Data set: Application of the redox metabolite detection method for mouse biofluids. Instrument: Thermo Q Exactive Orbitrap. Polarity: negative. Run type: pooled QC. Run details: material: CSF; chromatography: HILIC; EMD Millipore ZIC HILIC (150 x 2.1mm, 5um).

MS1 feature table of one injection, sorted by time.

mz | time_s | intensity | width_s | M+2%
341.114 | 288 | 2.1e4 | 6 | -
251.096 | 288 | 1.9e4 | 4 | -
123.902 | 288 | 1.9e4 | 6 | -
398.956 | 289 | 7.2e4 | 12 | -
339.327 | 289 | 2.8e4 | 17 | -
157.087 | 290 | 8.4e4 | 40 | -
154.963 | 290 | 8.4e4 | 17 | -
229.959 | 290 | 4.4e4 | 7 | -
137.967 | 290 | 4.1e4 | 20 | -
130.931 | 290 | 4.1e4 | 10 | -
794.940 | 290 | 3.6e4 | 14 | -
86.000 | 290 | 3.6e4 | 9 | -
224.083 | 290 | 3.4e4 | 9 | -
268.236 | 290 | 3.1e4 | 12 | -
108.004 | 290 | 2.9e4 | 6 | -
134.007 | 290 | 2.7e4 | 12 | -
168.045 | 290 | 2.6e4 | 7 | -
167.038 | 290 | 2.4e4 | 6 | -
261.990 | 290 | 2.3e4 | 12 | -
372.066 | 290 | 2.2e4 | 9 | -
252.073 | 290 | 2.2e4 | 4 | -
337.206 | 290 | 2.1e4 | 24 | -
381.982 | 290 | 2.0e4 | 9 | -
295.264 | 290 | 1.8e4 | 3 | -
262.153 | 290 | 1.8e4 | 3 | -
103.040 | 291 | 1.2e5 | 59 | -
185.082 | 291 | 4.2e4 | 57 | -
835.908 | 291 | 3.3e4 | 7 | -
131.071 | 291 | 2.9e4 | 12 | -
234.969 | 291 | 2.4e4 | 9 | -
311.995 | 291 | 1.9e4 | 6 | -
164.072 | 293 | 1.1e5 | 21 | -
93.001 | 293 | 4.3e4 | 42 | -
88.040 | 293 | 3.8e4 | 59 | -
339.084 | 293 | 3.2e4 | 15 | -
173.096 | 293 | 3.0e4 | 12 | -
123.056 | 293 | 2.9e4 | 6 | -
159.066 | 293 | 2.8e4 | 9 | -
269.212 | 293 | 2.8e4 | 6 | -
182.989 | 293 | 2.7e4 | 6 | -
123.986 | 293 | 2.3e4 | 9 | -
137.941 | 293 | 1.8e4 | 6 | -
111.020 | 294 | 1.1e5 | 24 | -
286.919 | 294 | 5.0e4 | 9 | -
185.118 | 294 | 3.3e4 | 8 | -
155.071 | 294 | 2.7e4 | 12 | -
309.280 | 294 | 2.6e4 | 24 | -
127.040 | 294 | 2.5e4 | 10 | -
344.970 | 294 | 1.8e4 | 8 | -
266.151 | 296 | 5.3e4 | 12 | -
119.050 | 296 | 4.0e4 | 35 | -
277.029 | 296 | 2.5e4 | 8 | -
145.087 | 296 | 2.1e4 | 6 | -
236.096 | 296 | 2.1e4 | 11 | -
395.390 | 296 | 2.0e4 | 8 | -
413.084 | 297 | 1.6e5 | 24 | -
237.125 | 297 | 1.4e5 | 87 | -
856.889 | 297 | 6.9e4 | 26 | -
99.045 | 297 | 3.4e4 | 41 | -
395.015 | 297 | 3.1e4 | 5 | -
532.946 | 297 | 3.1e4 | 5 | -
262.989 | 297 | 2.9e4 | 6 | -
169.098 | 297 | 2.7e4 | 20 | -
171.015 | 297 | 2.6e4 | 9 | -
335.017 | 297 | 2.4e4 | 6 | -
321.211 | 297 | 2.4e4 | 6 | -
130.095 | 297 | 2.4e4 | 6 | -
292.192 | 297 | 2.3e4 | 6 | -
151.051 | 297 | 2.3e4 | 8 | -
472.942 | 297 | 2.2e4 | 9 | -
256.974 | 297 | 2.2e4 | 8 | -
381.982 | 297 | 2.1e4 | 6 | -
307.264 | 297 | 2.1e4 | 5 | -
663.119 | 297 | 1.8e4 | 5 | -
168.082 | 299 | 1.8e5 | 90 | -
93.019 | 299 | 5.1e4 | 29 | -
149.097 | 299 | 4.6e4 | 41 | -
294.180 | 299 | 3.8e4 | 41 | -
96.970 | 299 | 2.6e4 | 15 | -
245.078 | 299 | 2.6e4 | 8 | -
214.987 | 299 | 2.6e4 | 14 | -
149.061 | 299 | 2.4e4 | 14 | -
228.996 | 299 | 2.1e4 | 6 | -
223.076 | 299 | 1.9e4 | 6 | -
297.280 | 299 | 1.9e4 | 9 | -
159.103 | 300 | 3.2e4 | 18 | -
141.056 | 300 | 2.9e4 | 18 | -
207.139 | 300 | 2.7e4 | 24 | -
267.144 | 300 | 2.4e4 | 7 | -
262.153 | 300 | 2.0e4 | 18 | -
129.092 | 302 | 2.1e5 | 171 | -
96.977 | 302 | 1.4e5 | 30 | -
205.160 | 302 | 9.9e4 | 281 | -
169.087 | 302 | 5.5e4 | 47 | -
157.051 | 302 | 2.5e4 | 15 | -
233.191 | 302 | 2.3e4 | 16 | -
297.883 | 302 | 2.3e4 | 5 | -
132.929 | 302 | 2.0e4 | 6 | -
136.974 | 302 | 2.0e4 | 15 | -
315.084 | 302 | 1.8e4 | 14 | -
